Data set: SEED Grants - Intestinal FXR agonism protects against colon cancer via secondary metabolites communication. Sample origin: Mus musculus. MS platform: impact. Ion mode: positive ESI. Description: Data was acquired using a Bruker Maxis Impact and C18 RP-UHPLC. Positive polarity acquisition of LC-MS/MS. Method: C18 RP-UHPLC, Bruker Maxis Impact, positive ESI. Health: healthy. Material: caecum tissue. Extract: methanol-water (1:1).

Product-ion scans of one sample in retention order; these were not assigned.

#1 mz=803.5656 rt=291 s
323.2359 -> 8, 341.2475 -> 100, 342.2500 -> 22, 343.2528 -> 3
355.2636 -> 9, 356.2664 -> 6, 359.2584 -> 33, 360.2607 -> 7
373.2739 -> 7, 374.2776 -> 3

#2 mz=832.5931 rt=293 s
335.2370 -> 19, 353.2470 -> 100, 354.2509 -> 23, 355.2632 -> 44
371.2581 -> 46, 373.2731 -> 41, 389.2678 -> 69, 390.2719 -> 15
424.3049 -> 23, 429.2610 -> 24

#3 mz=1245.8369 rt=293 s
355.2633 -> 13, 373.2737 -> 18, 429.2608 -> 82, 430.2639 -> 18
431.2764 -> 100, 432.2804 -> 20, 447.2721 -> 28, 632.4105 -> 9
835.5322 -> 10, 837.5475 -> 13

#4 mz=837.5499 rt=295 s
356.2638 -> 2, 429.2605 -> 100, 430.2634 -> 29, 431.2772 -> 16
432.2795 -> 2, 447.2712 -> 5

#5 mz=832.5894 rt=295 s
353.2449 -> 22, 354.2506 -> 7, 371.2595 -> 27, 389.2670 -> 30
390.2739 -> 8, 407.2807 -> 20, 427.2436 -> 6, 429.2601 -> 100
430.2640 -> 20, 447.2689 -> 6

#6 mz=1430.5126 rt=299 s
337.2514 -> 4, 355.2627 -> 45, 356.2663 -> 11, 373.2732 -> 100
374.2760 -> 25, 391.2840 -> 91, 392.2874 -> 22, 393.2906 -> 4
817.5799 -> 27, 818.5828 -> 11

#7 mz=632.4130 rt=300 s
159.1167 -> 10, 355.2627 -> 45, 356.2681 -> 13, 373.2714 -> 20
429.2313 -> 16, 447.2420 -> 41, 448.2477 -> 15, 465.2509 -> 15
483.2614 -> 11, 632.4109 -> 100

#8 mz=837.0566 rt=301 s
355.2625 -> 10, 373.2739 -> 6, 391.2848 -> 6, 429.2607 -> 40
430.2635 -> 11, 431.2762 -> 100, 432.2802 -> 18, 449.2882 -> 6
632.4124 -> 10, 632.9132 -> 9

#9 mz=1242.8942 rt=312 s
355.2631 -> 44, 356.2666 -> 12, 373.2735 -> 100, 374.2769 -> 24
391.2838 -> 14, 426.3210 -> 96, 427.3243 -> 24, 431.2771 -> 9
817.5808 -> 58, 818.5840 -> 28

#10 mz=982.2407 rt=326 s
159.0781 -> 4, 169.1293 -> 7, 321.2675 -> 4, 339.2685 -> 7
357.2789 -> 100, 358.2814 -> 26, 415.2886 -> 7, 590.1612 -> 14
709.4677 -> 5, 710.4869 -> 4

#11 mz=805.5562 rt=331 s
409.1625 -> 3, 410.1643 -> 2, 411.2488 -> 14, 412.2536 -> 5
413.2653 -> 100, 414.2676 -> 18, 415.2818 -> 61, 416.2859 -> 17
431.2783 -> 4

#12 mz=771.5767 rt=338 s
309.2574 -> 42, 310.2604 -> 18, 343.2627 -> 100, 344.2671 -> 33
355.2628 -> 90, 357.2769 -> 36, 358.2804 -> 19, 373.2731 -> 75
374.2734 -> 27, 391.2810 -> 34

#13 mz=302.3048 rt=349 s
88.0749 -> 6, 106.0878 -> 6, 149.0141 -> 4, 149.0568 -> 4
164.9852 -> 4, 188.9208 -> 5, 258.2745 -> 6, 284.2899 -> 21
285.2938 -> 8, 302.3029 -> 100

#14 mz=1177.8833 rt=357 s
339.2680 -> 18, 357.2794 -> 100, 358.2820 -> 73, 359.2850 -> 9
375.2891 -> 49, 376.2925 -> 12, 767.5807 -> 9, 785.5917 -> 30
786.5945 -> 22, 787.5977 -> 6

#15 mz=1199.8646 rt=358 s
415.2815 -> 100, 416.2849 -> 25, 417.2887 -> 3, 433.2919 -> 25
434.2959 -> 6, 807.5723 -> 19, 808.5753 -> 9, 809.5770 -> 3

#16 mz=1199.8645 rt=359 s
415.2814 -> 100, 416.2848 -> 25, 417.2876 -> 3, 433.2921 -> 25
434.2955 -> 6, 807.5724 -> 18, 808.5764 -> 9, 809.5790 -> 2

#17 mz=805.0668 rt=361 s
357.2787 -> 19, 358.2815 -> 4, 413.2659 -> 45, 414.2694 -> 11
415.2812 -> 100, 416.2849 -> 14, 433.2920 -> 25, 434.2954 -> 4
608.4211 -> 2

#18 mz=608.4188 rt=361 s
201.1605 -> 19, 357.2791 -> 100, 358.2802 -> 33, 429.2300 -> 17
431.2441 -> 39, 447.2381 -> 36, 449.2558 -> 81, 465.2478 -> 17
467.2653 -> 45, 514.3134 -> 23

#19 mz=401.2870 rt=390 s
105.0692 -> 2, 137.1279 -> 2, 147.1150 -> 3, 190.9911 -> 3
296.2410 -> 2, 296.2960 -> 40, 297.2981 -> 9, 298.3000 -> 2
399.2552 -> 2, 401.2871 -> 100

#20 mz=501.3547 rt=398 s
125.0960 -> 3, 152.0467 -> 5, 165.1446 -> 3, 185.0782 -> 4
197.0868 -> 4, 197.1360 -> 3, 251.1791 -> 4, 341.2125 -> 3
499.3697 -> 4, 501.3555 -> 100

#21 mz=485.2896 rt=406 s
98.9825 -> 3, 104.1103 -> 6, 123.1126 -> 4, 155.0086 -> 11
173.0222 -> 4, 189.1230 -> 4, 262.1543 -> 3, 275.2518 -> 3
313.2736 -> 100, 314.2746 -> 17

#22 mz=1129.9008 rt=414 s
149.1327 -> 3, 195.1372 -> 4, 249.1860 -> 3, 263.2001 -> 3
323.2727 -> 5, 341.2841 -> 15, 342.2870 -> 4, 359.2945 -> 100
360.2983 -> 24, 361.3004 -> 3

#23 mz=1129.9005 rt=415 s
195.1378 -> 3, 209.1530 -> 4, 249.1857 -> 4, 263.1996 -> 3
323.2747 -> 5, 341.2842 -> 16, 342.2863 -> 4, 359.2940 -> 100
360.2979 -> 25, 361.3018 -> 3

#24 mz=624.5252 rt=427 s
323.2555 -> 100, 324.2595 -> 22, 325.2625 -> 3, 477.9898 -> 3
540.0048 -> 6, 558.0179 -> 2, 622.0295 -> 51

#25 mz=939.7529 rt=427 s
339.2206 -> 11, 357.2310 -> 33, 358.2343 -> 7, 375.2417 -> 34
376.2445 -> 7, 639.4866 -> 100, 640.4893 -> 37, 641.4900 -> 7

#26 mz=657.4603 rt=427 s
189.0065 -> 18, 203.0212 -> 20, 271.0839 -> 15, 289.0950 -> 16
299.1162 -> 23, 337.1828 -> 38, 339.1826 -> 29, 355.1928 -> 100
356.1959 -> 20, 357.1934 -> 29

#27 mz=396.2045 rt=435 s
145.0145 -> 25, 176.9854 -> 29, 187.0285 -> 27, 189.0050 -> 43
201.0437 -> 27, 203.0222 -> 31, 215.0574 -> 100, 217.0533 -> 33
284.0886 -> 66, 371.1893 -> 62

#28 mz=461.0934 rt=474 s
149.0947 -> 18, 163.1129 -> 13, 165.0929 -> 100, 166.0949 -> 13
177.0915 -> 18, 191.1071 -> 27, 203.1075 -> 20, 205.1246 -> 21
219.1362 -> 13, 441.3365 -> 12

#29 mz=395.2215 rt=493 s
148.9633 -> 24, 170.9950 -> 35, 172.9862 -> 19, 173.0118 -> 37
174.9921 -> 100, 176.9858 -> 22, 177.0055 -> 30, 181.0536 -> 18
189.0064 -> 54, 203.0206 -> 23

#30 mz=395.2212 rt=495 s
131.0004 -> 59, 148.9634 -> 38, 149.0114 -> 51, 170.9958 -> 53
174.9887 -> 100, 177.0044 -> 55, 181.0539 -> 41, 189.0065 -> 72
191.0030 -> 42, 203.0205 -> 50

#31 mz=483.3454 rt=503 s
131.9910 -> 10, 153.9886 -> 10, 158.9957 -> 19, 167.9693 -> 12
191.0031 -> 10, 238.9216 -> 11, 242.9103 -> 14, 263.9128 -> 10
481.3621 -> 10, 483.3414 -> 100

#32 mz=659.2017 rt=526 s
95.0900 -> 13, 299.1394 -> 55, 536.1317 -> 12, 568.1669 -> 29
581.1672 -> 12, 613.1993 -> 15, 641.1899 -> 100, 642.1965 -> 44
643.1950 -> 64, 644.1913 -> 15

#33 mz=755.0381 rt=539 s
87.0473 -> 38, 117.0903 -> 100, 175.1324 -> 53, 285.8115 -> 39
371.2414 -> 40, 389.2473 -> 68, 505.3357 -> 51, 563.3825 -> 68
619.4109 -> 46, 737.5026 -> 41

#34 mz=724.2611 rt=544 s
346.0710 -> 3, 379.2600 -> 3, 415.1050 -> 4, 667.1956 -> 10
669.1922 -> 5, 683.2341 -> 100, 684.2415 -> 33, 685.2266 -> 42
686.0811 -> 3, 686.2376 -> 16

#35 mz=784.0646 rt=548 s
99.0813 -> 38, 117.0906 -> 75, 313.2006 -> 55, 371.2372 -> 31
389.2607 -> 34, 447.2960 -> 100, 505.3409 -> 48, 563.3708 -> 30
621.4286 -> 54, 622.4084 -> 30

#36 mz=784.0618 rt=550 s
115.0765 -> 47, 175.1310 -> 100, 389.2526 -> 57, 447.2892 -> 80
505.3393 -> 48, 561.3573 -> 44, 563.3871 -> 80, 679.4512 -> 87
737.5027 -> 60, 738.5236 -> 44

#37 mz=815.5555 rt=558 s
184.0707 -> 8, 389.2527 -> 11, 447.2889 -> 7, 448.3143 -> 8
505.3401 -> 8, 563.3865 -> 9, 621.4238 -> 12, 679.4618 -> 9
795.5569 -> 7, 815.5584 -> 100

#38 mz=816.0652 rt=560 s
186.1246 -> 10, 331.2047 -> 12, 389.2531 -> 20, 447.2915 -> 14
505.3380 -> 16, 563.3796 -> 19, 621.4175 -> 9, 679.4603 -> 10
737.4981 -> 10, 816.0668 -> 100

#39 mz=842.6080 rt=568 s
117.0881 -> 42, 291.2183 -> 63, 389.2527 -> 73, 447.2968 -> 90
505.3398 -> 84, 563.3804 -> 100, 621.4196 -> 98, 679.4576 -> 80
737.5002 -> 72, 795.5510 -> 51

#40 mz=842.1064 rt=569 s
233.1763 -> 97, 389.2524 -> 69, 447.2962 -> 100, 505.3382 -> 70
563.3787 -> 79, 621.4296 -> 58, 679.4619 -> 79, 737.4975 -> 54
738.5145 -> 53, 795.5572 -> 55

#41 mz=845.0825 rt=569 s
233.1730 -> 8, 447.2893 -> 6, 505.3307 -> 13, 563.3801 -> 17
621.4293 -> 13, 679.4609 -> 10, 680.4720 -> 7, 737.4996 -> 9
795.5478 -> 6, 845.0854 -> 100

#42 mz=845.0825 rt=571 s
117.0917 -> 16, 184.8907 -> 14, 284.8158 -> 11, 389.2519 -> 16
447.3017 -> 14, 505.3339 -> 21, 563.3702 -> 25, 621.4167 -> 13
679.4671 -> 19, 845.0883 -> 100

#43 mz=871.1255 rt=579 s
175.1339 -> 64, 233.1758 -> 36, 447.2943 -> 92, 505.3346 -> 72
563.3787 -> 77, 621.4219 -> 100, 679.4655 -> 50, 737.5128 -> 58
738.5129 -> 36, 795.5452 -> 41

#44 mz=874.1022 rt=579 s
206.1415 -> 10, 447.2941 -> 11, 505.3390 -> 11, 563.3768 -> 11
564.3760 -> 9, 621.4211 -> 9, 679.4880 -> 9, 680.4656 -> 8
737.5006 -> 10, 874.1058 -> 100

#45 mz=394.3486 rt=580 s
134.0968 -> 15, 135.0986 -> 2, 208.1110 -> 1, 220.1187 -> 1
251.1691 -> 3, 322.2532 -> 16, 323.2587 -> 7, 324.2658 -> 1
355.2552 -> 1, 394.3473 -> 100

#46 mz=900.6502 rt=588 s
117.0892 -> 57, 233.1750 -> 46, 371.2371 -> 48, 505.3395 -> 100
563.3822 -> 66, 621.4221 -> 66, 679.4618 -> 51, 680.4696 -> 59
737.5021 -> 50, 795.5486 -> 49

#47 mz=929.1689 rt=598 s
157.1224 -> 68, 175.1331 -> 70, 233.1739 -> 78, 447.2982 -> 72
505.3299 -> 54, 563.3731 -> 56, 621.4215 -> 100, 737.5013 -> 75
795.5466 -> 74, 911.6230 -> 55

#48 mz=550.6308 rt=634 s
132.0005 -> 5, 185.8860 -> 7, 206.8952 -> 5, 215.1162 -> 6
253.8777 -> 5, 268.8804 -> 5, 298.3472 -> 7, 301.0093 -> 5
428.9773 -> 6, 550.6297 -> 100

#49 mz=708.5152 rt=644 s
439.2047 -> 26, 495.2675 -> 84, 496.2646 -> 31, 551.3302 -> 100
552.3327 -> 21, 607.3937 -> 74, 608.3943 -> 36, 663.4546 -> 67
664.4579 -> 20, 706.4874 -> 22

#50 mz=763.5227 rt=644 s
80.9475 -> 7, 99.0891 -> 7, 101.0719 -> 100, 101.0935 -> 10
176.0718 -> 8, 184.8950 -> 14, 364.9842 -> 7, 428.1559 -> 7
537.0448 -> 7, 703.0114 -> 7

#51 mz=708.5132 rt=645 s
439.2018 -> 27, 440.2130 -> 8, 495.2646 -> 99, 496.2685 -> 35
551.3303 -> 92, 552.3334 -> 33, 607.3926 -> 100, 608.3940 -> 38
663.4520 -> 47, 664.4580 -> 28

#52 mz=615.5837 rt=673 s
197.8497 -> 5, 246.0543 -> 6, 251.0866 -> 6, 320.0579 -> 5
323.1803 -> 6, 439.6649 -> 13, 490.3001 -> 6, 559.5210 -> 26
613.7396 -> 6, 615.5798 -> 100

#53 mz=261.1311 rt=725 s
131.0661 -> 8, 140.0648 -> 6, 160.1054 -> 6, 161.1083 -> 8
163.0957 -> 7, 174.1049 -> 7, 202.1077 -> 6, 202.1372 -> 7
215.1186 -> 6, 261.1322 -> 100

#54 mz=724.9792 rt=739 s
582.0191 -> 7, 602.0263 -> 9, 681.9572 -> 19, 683.9532 -> 24
685.9468 -> 8, 701.9589 -> 100, 702.9619 -> 19, 703.9565 -> 41
711.9576 -> 17, 713.9529 -> 8

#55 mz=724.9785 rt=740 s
582.0150 -> 7, 602.0244 -> 5, 681.9536 -> 10, 683.9506 -> 18
685.9545 -> 7, 701.9617 -> 100, 702.9676 -> 13, 703.9598 -> 38
711.9594 -> 16, 713.9525 -> 6
